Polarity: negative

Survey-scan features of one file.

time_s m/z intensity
861 101.934 2.4e1
862 176.862 1.3e1
863 837.481 2.6e1
863 171.874 6.1e0
863 117.932 5.4e1
864 485.294 3.6e1
864 123.901 7.1e0
864 134.898 3.1e1
865 136.900 1.4e1
865 713.185 1.0e1
865 201.861 1.3e1
866 118.930 1.6e1
867 145.927 1.5e1
867 486.299 1.5e1
867 274.802 1.6e1
868 485.281 3.5e1
868 699.492 8.6e0
869 683.493 2.3e1
870 486.273 8.1e0
870 200.862 5.0e1
871 101.939 2.7e1
871 137.015 1.9e1
871 272.802 1.0e1
872 199.855 5.6e1
872 685.493 2.5e1
872 756.454 1.4e1
873 101.933 2.0e1
873 114.939 2.6e1
873 713.171 1.3e1
874 451.342 3.3e1
874 176.867 1.7e1
874 183.862 7.1e0
875 655.423 3.6e1
875 137.013 1.4e1
875 128.931 1.1e1
875 838.486 2.1e1
875 146.933 1.3e1
876 669.490 1.0e1
876 654.407 8.1e0
876 174.865 2.2e1
876 189.853 1.1e1
876 146.939 1.1e1
877 216.854 2.8e1
877 465.344 2.4e1
877 184.867 1.6e1
877 486.299 1.5e1
877 845.486 8.1e0
878 325.189 2.9e1
878 216.861 2.2e1
878 1105.861 1.4e1
878 126.936 1.0e1
878 763.593 1.0e1
879 114.939 2.8e1
880 113.929 2.4e1
880 118.931 2.2e1
881 465.340 3.3e1
881 409.259 3.3e1
881 486.292 1.7e1
882 112.989 2.9e1
882 325.194 2.6e1
882 410.248 1.0e1
882 685.494 3.1e1
883 141.928 1.1e1
883 127.929 9.1e0
884 485.282 4.4e1
884 102.937 2.6e1
884 806.647 6.1e0
885 684.502 1.3e1
886 465.349 2.7e1
886 713.193 2.1e1
886 173.937 8.9e0
888 451.342 3.7e1
888 709.489 2.0e1
889 167.870 8.9e0
889 299.783 1.5e1
890 697.494 3.1e1
891 146.928 8.1e0
892 1105.830 2.2e1
893 137.009 1.2e1
893 172.870 1.3e1
894 136.896 1.9e1
894 146.935 1.4e1
895 145.924 1.5e1
895 141.932 1.3e1
895 837.490 3.3e1
895 114.941 3.2e1
895 127.932 8.1e0
896 113.931 2.3e1
896 683.496 2.3e1
896 176.864 1.9e1
897 113.927 3.0e1
897 102.938 2.7e1
897 118.930 2.1e1
897 1119.848 1.8e1
897 707.496 1.3e1
897 457.819 9.1e0
897 731.514 9.1e0
898 325.190 2.9e1
898 367.265 1.8e1
898 275.798 1.1e1
899 698.494 1.8e1
900 201.863 2.4e1
900 669.509 2.1e1
900 183.864 1.6e1
901 485.285 3.8e1
901 272.798 2.4e1
901 169.882 1.2e1
902 697.497 3.1e1
902 465.338 2.6e1
902 452.344 2.0e1
902 101.935 3.4e1
902 276.792 1.8e1
903 283.786 2.3e1
903 390.706 2.2e1
903 189.864 1.1e1
904 806.629 1.5e1
904 145.930 1.4e1
904 216.859 4.9e1
904 485.294 4.0e1
905 714.188 1.0e1
905 1120.868 3.1e1
905 136.895 1.8e1
905 292.774 1.1e1
906 1105.851 3.6e1
906 134.898 3.5e1
906 176.864 2.1e1
906 686.487 1.8e1
906 218.862 1.3e1
906 274.791 4.3e1
906 172.871 1.3e1
906 531.128 8.9e0
907 125.931 5.5e1
907 114.937 3.7e1
907 142.945 1.3e1
907 169.877 1.2e1
908 174.869 3.9e1
909 101.935 4.2e1
909 711.498 3.7e1
909 683.497 3.7e1
910 465.340 3.2e1
910 299.782 2.3e1
910 698.487 2.0e1
910 201.863 2.8e1
911 485.286 4.3e1
911 113.929 3.2e1
912 713.188 1.8e1
912 297.799 1.6e1
912 490.647 1.3e1
912 708.510 1.3e1
912 712.519 2.3e1
912 925.239 1.9e1
912 167.870 1.4e1
912 400.709 1.3e1
913 125.930 5.2e1
913 451.339 4.2e1
913 198.866 1.7e1
913 213.867 1.4e1
913 837.496 3.8e1
914 1091.835 1.6e1
914 118.930 4.4e1
914 838.489 2.4e1
915 197.863 1.6e1
915 641.423 3.5e1
915 325.190 3.5e1
916 1119.835 4.5e1
916 174.867 3.6e1
916 118.934 3.5e1
916 299.787 1.8e1
916 997.816 1.0e1
916 125.933 5.1e1
916 113.927 3.6e1
916 915.696 2.0e1
916 176.860 1.6e1
916 707.513 1.5e1
916 145.924 1.4e1
917 1107.850 2.2e1
917 684.514 2.1e1
917 572.442 2.0e1
918 465.337 3.7e1
918 599.431 1.7e1
919 102.938 2.8e1
919 461.121 5.9e1
919 297.788 1.5e1
919 438.346 9.8e0
920 685.491 3.8e1
920 184.864 2.6e1
920 709.490 2.4e1
920 299.782 2.2e1
921 217.857 2.0e1
921 795.531 1.8e1
921 1034.756 1.3e1
921 641.431 4.6e1
921 697.497 3.8e1
921 669.502 3.5e1
921 805.607 2.7e1
922 451.342 4.6e1
922 174.867 4.0e1
922 466.343 1.6e1
923 437.342 2.2e1
924 293.184 3.1e1
924 700.466 1.3e1
924 113.929 4.7e1
924 197.866 2.1e1
924 383.709 1.3e1
925 125.933 4.8e1
925 134.899 3.2e1
925 882.706 1.1e1
926 465.343 4.0e1
926 1120.853 3.2e1
926 1107.872 2.6e1
926 763.587 1.9e1
926 637.142 1.4e1
926 400.712 1.2e1
926 102.938 3.0e1
927 274.795 5.3e1
927 838.494 2.9e1
927 325.182 2.7e1
927 358.727 2.0e1
927 374.726 2.0e1
928 572.435 2.6e1
929 713.191 2.4e1
930 713.501 3.7e1
930 283.785 2.3e1
930 375.721 1.4e1
930 272.795 2.8e1
931 711.506 4.9e1
931 837.493 4.4e1
931 1091.854 2.2e1
931 452.322 2.1e1
931 183.862 1.8e1
931 1122.865 1.2e1
931 213.871 1.0e1
932 1106.875 6.1e1
932 325.189 2.8e1
932 316.779 1.9e1
933 480.381 4.7e1
933 641.417 2.5e1
933 763.593 2.2e1
933 714.509 1.4e1
933 125.930 4.8e1
933 569.403 2.8e1
933 276.790 1.9e1
933 358.715 1.1e1
934 1119.842 5.4e1
934 114.937 5.1e1
934 372.725 1.4e1
935 485.287 4.3e1
935 395.258 4.1e1
935 871.678 1.9e1
935 642.430 1.2e1
936 685.492 5.0e1
936 599.456 2.6e1
936 699.497 2.2e1
936 217.857 2.0e1
936 452.327 1.8e1
936 136.895 1.7e1
936 1163.826 8.1e0
937 1107.874 3.2e1
937 276.794 1.8e1
937 145.928 1.8e1
937 197.860 1.8e1
937 759.617 1.7e1
937 1108.863 1.5e1
937 172.868 1.3e1
938 698.506 2.5e1
938 198.868 2.1e1
938 1147.893 1.9e1
938 917.663 1.5e1
939 382.292 3.5e1
939 1033.769 2.4e1
939 871.640 2.0e1
939 189.860 1.8e1
939 141.929 1.4e1
940 169.883 1.4e1
940 1107.884 3.8e1
940 118.932 3.6e1
941 102.936 2.2e1
941 1092.839 2.1e1
941 476.185 1.7e1
941 726.541 1.0e1
941 113.927 4.9e1
941 114.938 4.3e1
941 711.483 3.8e1
942 299.781 2.2e1
942 764.583 2.2e1
942 1063.829 1.5e1
942 713.177 2.7e1
942 885.665 1.2e1
942 486.290 1.2e1
943 197.866 1.9e1
943 479.376 5.0e1
943 283.785 2.8e1
943 481.348 2.0e1
943 1134.842 1.9e1
943 1035.758 1.5e1
944 184.867 4.1e1
944 274.794 3.5e1
944 915.709 2.8e1
944 102.940 2.8e1
944 1107.861 3.6e1
944 1147.856 2.6e1
944 374.722 2.5e1
945 572.432 2.6e1
945 698.502 2.3e1
945 871.683 1.9e1
945 763.591 2.7e1
945 719.529 1.4e1
946 1120.847 5.2e1
946 669.524 2.8e1
946 691.536 1.7e1
946 136.898 1.4e1
946 185.863 1.9e1
947 293.179 3.1e1
947 887.676 2.0e1
947 641.434 1.9e1
947 479.383 3.5e1
947 316.778 1.3e1
948 725.534 2.4e1
948 183.860 2.0e1
948 965.812 2.8e1
949 357.160 4.9e1
949 553.097 1.9e1
949 700.523 1.4e1
949 403.170 3.3e1
949 997.775 2.0e1
949 1179.850 1.3e1
950 725.520 2.5e1
950 455.088 1.5e1
950 691.564 1.1e1
950 374.714 1.6e1
950 476.191 1.4e1
950 202.863 1.3e1
950 1063.825 1.2e1
950 376.719 1.1e1
951 357.164 6.1e1
951 1107.859 5.0e1
951 132.924 1.1e1
951 405.168 2.1e1
951 384.176 1.7e1
952 134.899 3.9e1
952 805.636 3.3e1
952 966.808 2.8e1
952 126.933 1.5e1
952 1162.843 9.2e0
952 925.223 3.6e1
952 410.285 3.4e1
952 1092.839 3.0e1
952 713.189 2.1e1
952 453.334 1.5e1
953 216.858 5.3e1
953 1033.777 3.8e1
953 174.867 2.2e1
953 683.508 6.2e1
953 452.347 2.4e1
953 136.900 1.4e1
954 114.937 4.2e1
954 837.486 2.7e1
954 725.515 2.4e1
955 572.431 3.5e1
955 1108.915 2.3e1
955 197.862 1.9e1
955 493.366 1.1e1
955 685.487 4.9e1
955 485.286 4.4e1
955 395.270 4.1e1
955 481.337 2.1e1
955 838.505 1.6e1
956 669.499 3.5e1
956 283.789 3.1e1
956 739.452 2.4e1
956 713.196 2.3e1
956 145.929 2.0e1
956 667.525 1.9e1
956 951.787 1.4e1
956 683.512 5.7e1
956 916.674 2.3e1
956 1093.831 1.6e1
956 276.791 1.6e1
956 845.620 1.5e1
956 142.939 1.0e1
957 1121.849 4.4e1
957 701.516 2.7e1
957 979.773 1.6e1
957 293.185 3.8e1
957 901.680 3.6e1
957 102.934 2.1e1
957 381.178 1.9e1
958 118.934 2.6e1
958 670.507 2.0e1
958 145.925 1.3e1
958 215.857 1.0e1
958 915.670 3.4e1
958 902.703 2.0e1
958 299.783 1.9e1
959 437.348 3.7e1
959 1147.850 3.2e1
959 272.794 1.4e1
959 216.859 5.1e1
959 325.199 2.8e1
959 102.938 2.7e1
